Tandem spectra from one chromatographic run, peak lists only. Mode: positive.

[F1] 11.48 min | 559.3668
181.085,3  197.076,2  240.907,2  255.123,3  417.380,2  447.153,7  457.559,3  503.215,100  541.466,3

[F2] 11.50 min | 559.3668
311.230,7  353.222,6  369.193,6  415.369,6  417.408,6  425.461,4  427.122,6  429.282,5  433.425,5  447.152,7
457.243,16  471.188,5  483.341,6  485.252,7  496.346,6  499.271,29  500.441,8  501.360,16  503.140,100  504.257,15
514.987,8  522.974,10  523.734,7  527.394,5  540.696,28  541.364,57  542.310,31  550.728,5

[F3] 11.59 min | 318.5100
95.126,100  157.076,19  175.206,21  207.183,22

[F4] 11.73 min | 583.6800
207.094,10  219.226,41  228.275,22  309.140,19  367.371,13  421.352,11  439.287,10  453.168,33  455.249,17  457.295,12
485.343,15  495.264,27  499.254,10  509.389,19  520.219,11  521.185,14  523.360,51  524.545,50  525.507,100  527.616,17
528.727,12  538.641,23  539.425,13  541.260,23  547.114,42  551.319,27  565.306,99  566.390,18

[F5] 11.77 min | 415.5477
115.094,100

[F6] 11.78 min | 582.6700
354.235,6  377.098,7  381.352,10  409.339,7  421.409,7  459.536,7  465.271,7  481.434,7  492.546,12  495.385,10
497.207,16  508.274,7  519.335,9  522.221,37  523.346,30  524.624,56  525.396,14  526.314,13  537.963,7  538.648,12
546.401,14  547.325,26  550.070,17  552.969,9  563.607,8  564.562,63  565.491,100  573.857,11

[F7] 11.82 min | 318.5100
150.176,43  187.188,15  233.238,19  237.005,52  238.850,42  282.236,17  301.309,100

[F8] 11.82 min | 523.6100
133.084,5  134.091,4  162.111,5  163.095,4  163.117,46  164.101,3  164.124,57  173.080,2  191.090,3  191.112,5
192.096,4  192.118,5  204.100,11  205.106,77  206.112,100  207.118,19  223.139,22  224.145,53  491.588,3  504.598,5
505.606,6  523.613,3

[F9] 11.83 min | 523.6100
163.199,3  164.088,4  204.108,2  205.096,14  206.080,18  207.122,4  223.158,18  224.142,43  462.656,13  491.572,100
503.705,2  504.617,16  505.582,24  506.614,2

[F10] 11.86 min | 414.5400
114.124,4  115.059,100  301.245,2

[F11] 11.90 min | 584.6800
267.100,9  281.232,4  311.182,5  353.216,5  371.274,15  385.198,5  397.111,9  425.043,5  427.070,8  439.101,5
455.167,4  471.346,5  497.263,4  499.196,10  500.265,5  511.186,4  521.384,6  524.349,14  525.277,22  526.338,13
527.283,10  540.272,4  541.159,5  548.431,6  549.356,8  566.405,29  567.394,100  568.413,8

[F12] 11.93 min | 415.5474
115.070,100  116.063,8

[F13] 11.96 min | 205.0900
101.074,2  145.051,23  146.943,9  149.003,100  159.205,5  161.125,10  175.118,3  177.199,13  187.109,60

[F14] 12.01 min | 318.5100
81.095,14  99.133,28  101.078,14  156.997,39  169.136,14  256.764,33  258.981,21  261.209,11  300.285,50  301.263,100

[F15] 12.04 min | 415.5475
115.101,100

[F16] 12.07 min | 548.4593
275.156,16  276.293,6  289.779,6  295.277,45  296.241,16  367.009,10  418.336,9  423.132,8  446.407,7  460.377,9
463.186,12  471.662,20  473.425,6  485.259,8  488.304,42  489.332,26  490.348,31  498.515,7  502.248,7  502.862,6
504.455,12  512.737,23  515.570,24  516.655,100  529.657,36  530.463,96  531.434,91  539.890,8

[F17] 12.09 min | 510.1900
237.080,100  238.081,34  239.077,70  313.097,3

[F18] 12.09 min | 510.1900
237.048,13  238.048,5  239.045,11  460.272,5  461.129,100

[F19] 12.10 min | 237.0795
104.112,29  105.070,3  113.083,5  137.170,9  139.084,3  149.181,4  150.839,3  159.204,6  163.176,4  167.143,6
172.093,3  173.147,2  176.177,3  179.110,23  181.079,3  183.196,3  191.235,14  195.146,23  201.112,5  205.156,9
209.256,4  219.189,100  220.139,14

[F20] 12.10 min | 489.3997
133.085,3  134.091,4  136.106,4  162.111,20  163.095,5  163.117,60  164.101,5  190.106,3  191.113,7  192.097,3
204.100,7  205.106,100  206.112,92  222.133,3  223.139,60  428.373,5  429.379,17  470.385,3  471.393,3

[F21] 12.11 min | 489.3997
163.122,4  204.100,3  205.083,26  206.098,21  222.207,10  223.113,100  428.382,8  429.382,21  456.385,30  457.350,77
470.413,14  471.350,20

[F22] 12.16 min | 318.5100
90.080,7  106.130,13  106.892,7  109.151,9  110.133,25  111.123,100  111.987,9  124.167,8  126.153,8  142.121,6
150.179,7  155.132,9  157.158,15  159.209,16  169.193,14  185.226,13  208.944,7  213.260,7  217.976,5  243.218,11
258.043,11  258.959,7  274.043,7  286.281,6  300.183,17  301.177,44

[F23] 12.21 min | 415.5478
115.047,100  397.306,4

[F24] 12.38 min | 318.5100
96.111,72  98.948,26  115.091,27  143.183,100  155.112,22  169.129,62  173.197,23  183.190,18  198.034,23  220.248,26
233.059,17  243.148,18  258.169,23  283.762,17  300.373,58  301.247,73

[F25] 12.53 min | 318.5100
115.118,13  148.130,10  157.137,26  158.182,9  169.216,31  243.206,14  257.962,21  274.195,22  275.053,10  299.096,13
301.202,100  315.688,14

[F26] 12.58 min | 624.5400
133.026,5  141.096,3  177.043,6  221.057,5  229.143,2  239.107,3  265.046,2  273.171,8  283.147,3  309.121,2
327.124,53  423.289,2  467.287,100  467.918,2  606.266,2  607.423,23

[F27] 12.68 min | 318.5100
99.136,30  109.146,10  115.065,8  134.040,13  141.010,8  147.172,8  157.185,73  189.202,13  230.223,8  243.186,9
257.118,10  257.916,16  260.025,7  267.221,8  272.300,14  274.132,19  276.210,10  282.984,10  288.756,9  290.213,9
300.285,35  301.132,100

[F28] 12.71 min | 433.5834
133.080,100  134.063,2  372.677,8  377.245,5  402.177,10  415.482,20  416.400,3

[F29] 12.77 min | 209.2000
109.087,2  121.106,3  123.158,3  124.125,5  135.103,6  137.115,2  139.145,19  149.019,49  152.182,20  153.141,13
163.135,8  167.174,27  177.149,3  182.211,28  191.190,100  192.240,10  206.237,3

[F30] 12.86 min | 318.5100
96.128,45  121.143,19  138.149,15  153.199,22  157.084,59  169.176,14  199.087,13  203.147,30  232.975,20  242.940,50
254.834,27  258.107,12  283.252,19  301.185,100

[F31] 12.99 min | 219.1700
119.073,3  121.064,14  123.153,22  131.102,9  132.969,4  137.099,9  149.100,22  157.092,4  159.085,35  159.918,12
161.161,22  163.143,36  172.052,8  173.183,10  175.187,12  177.181,49  178.105,4  191.155,14  201.195,100  202.106,5
203.188,38  212.964,4

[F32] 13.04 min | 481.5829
120.048,5  121.077,26  181.099,100  182.071,3  449.523,96  450.186,2  463.473,3

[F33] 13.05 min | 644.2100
223.059,8  225.058,5  355.065,8  356.135,4  357.042,12  371.107,13  372.081,8  373.082,20  445.258,3  447.199,12
579.104,4  586.194,2  593.643,4  595.113,100  609.206,14  626.450,6  627.506,18

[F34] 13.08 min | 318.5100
97.120,18  99.080,23  123.073,9  126.138,8  143.165,33  150.148,8  169.195,19  204.138,7  233.247,11  236.790,11
243.205,15  247.176,9  255.134,8  258.157,14  283.209,15  290.209,8  300.207,35  301.186,100  316.087,9

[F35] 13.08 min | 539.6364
185.209,70  316.231,84  391.283,100  392.670,87  519.957,84

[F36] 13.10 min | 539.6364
295.228,14  327.129,8  339.367,9  351.264,12  353.018,10  365.176,10  367.171,11  381.352,11  388.995,9  409.279,21
419.193,8  451.360,20  454.312,10  455.155,22  465.375,14  479.224,57  480.323,27  481.303,42  482.179,8  483.392,16
489.405,9  496.232,12  497.491,10  503.405,29  507.395,21  521.443,100  522.317,45  523.127,32

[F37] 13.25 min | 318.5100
99.048,23  108.127,6  109.147,18  113.989,7  124.095,6  141.163,6  143.174,29  156.991,50  165.199,22  169.187,23
187.217,6  189.107,14  203.226,10  207.241,14  254.250,6  256.297,5  257.846,11  259.096,15  262.178,8  266.983,6
276.110,6  283.134,7  300.243,35  301.140,100

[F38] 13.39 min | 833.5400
262.962,5  265.148,15  280.974,62  283.228,59  298.994,100  309.212,5  322.984,5  327.290,73  340.995,13  355.011,10
401.139,12  419.154,9  445.205,8  463.216,9  481.230,5  489.157,30  507.167,16  533.220,27  535.472,32  551.232,14
563.193,16  581.206,29  591.432,13  607.257,17  625.269,29  689.408,74  748.458,4  815.444,9

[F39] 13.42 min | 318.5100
97.126,42  99.118,29  101.127,5  115.145,7  125.120,14  138.126,8  157.136,52  169.152,18  175.178,13  188.190,12
190.155,7  191.237,16  203.193,5  205.226,6  209.256,5  242.925,14  253.867,6  263.271,11  274.168,7  275.944,5
283.303,12  286.231,7  300.277,35  301.246,100

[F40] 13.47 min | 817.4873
264.966,3  282.999,100  535.473,30  547.190,3  557.451,27  575.464,5  799.488,3

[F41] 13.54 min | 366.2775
89.023,5  121.034,100  211.193,28  229.187,16  348.167,5

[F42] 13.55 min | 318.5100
80.111,8  99.063,36  101.061,14  107.132,5  125.161,6  137.097,4  153.184,7  155.156,8  157.152,60  159.113,12
164.126,7  169.119,13  180.199,5  183.195,5  222.246,4  233.132,7  243.177,13  257.768,5  259.056,31  260.112,5
263.152,7  273.766,17  275.129,9  276.125,7  283.011,12  300.318,18  301.251,100

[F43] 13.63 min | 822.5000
270.091,2  325.118,4  368.119,17  382.214,5  386.125,11  548.139,2  586.281,73  588.244,4  601.453,2  604.358,37
737.284,3  763.287,4  764.391,3  765.487,3  766.456,27  804.563,4  805.638,2  822.495,100

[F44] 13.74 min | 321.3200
81.090,5  95.088,6  97.098,7  109.104,6  111.104,7  121.086,3  123.108,5  125.088,4  135.113,5  137.115,4
149.190,4  151.138,3  163.136,4  165.151,2  177.208,3  207.185,4  219.206,2  221.222,2  247.272,2  303.292,100

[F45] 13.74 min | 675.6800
184.074,100  185.077,29  186.078,12  338.343,3

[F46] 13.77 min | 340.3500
97.114,4  109.142,3  111.139,3  112.118,3  123.161,3  125.084,3  142.183,2  156.177,3  157.155,3  164.214,3
170.216,3  178.154,3  185.164,3  192.219,3  199.231,5  206.239,2  213.210,4  227.247,3  240.265,3  241.261,4
255.273,5  256.264,3  284.339,4  303.362,6  304.339,53  305.325,49  322.367,100  323.350,99

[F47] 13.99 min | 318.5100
97.115,9  101.061,11  106.117,5  113.021,5  115.122,15  125.104,5  127.116,32  153.169,4  157.137,47  165.187,10
169.137,16  190.979,18  203.081,12  204.076,5  205.117,6  232.986,6  237.029,4  238.253,4  243.096,18  257.068,9
259.040,10  263.127,7  274.177,5  277.115,4  281.254,4  283.209,16  300.208,33  301.174,100

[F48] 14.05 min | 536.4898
133.028,4  239.108,36  273.207,4  379.292,100  518.331,5  519.431,43  527.711,2

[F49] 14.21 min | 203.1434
109.030,2  118.111,2  119.145,3  129.037,3  133.126,7  143.074,100  144.014,2  147.112,10  157.206,10  161.175,57
175.139,62  185.220,62  188.235,7

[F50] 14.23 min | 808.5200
152.007,9  153.011,1  219.175,5  220.178,3  221.181,1  241.157,5  242.161,3  243.164,1  370.175,16  371.178,16
372.181,5  588.344,4  589.346,11  590.349,9  808.517,100

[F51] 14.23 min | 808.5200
241.129,6  242.243,4  370.207,38  371.186,37  372.160,10  588.430,39  589.381,100  590.369,62

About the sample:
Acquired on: LTQ Velos ETD
Method: LC-MS/MS lipidomics, positive mode
Run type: pooled QC
Data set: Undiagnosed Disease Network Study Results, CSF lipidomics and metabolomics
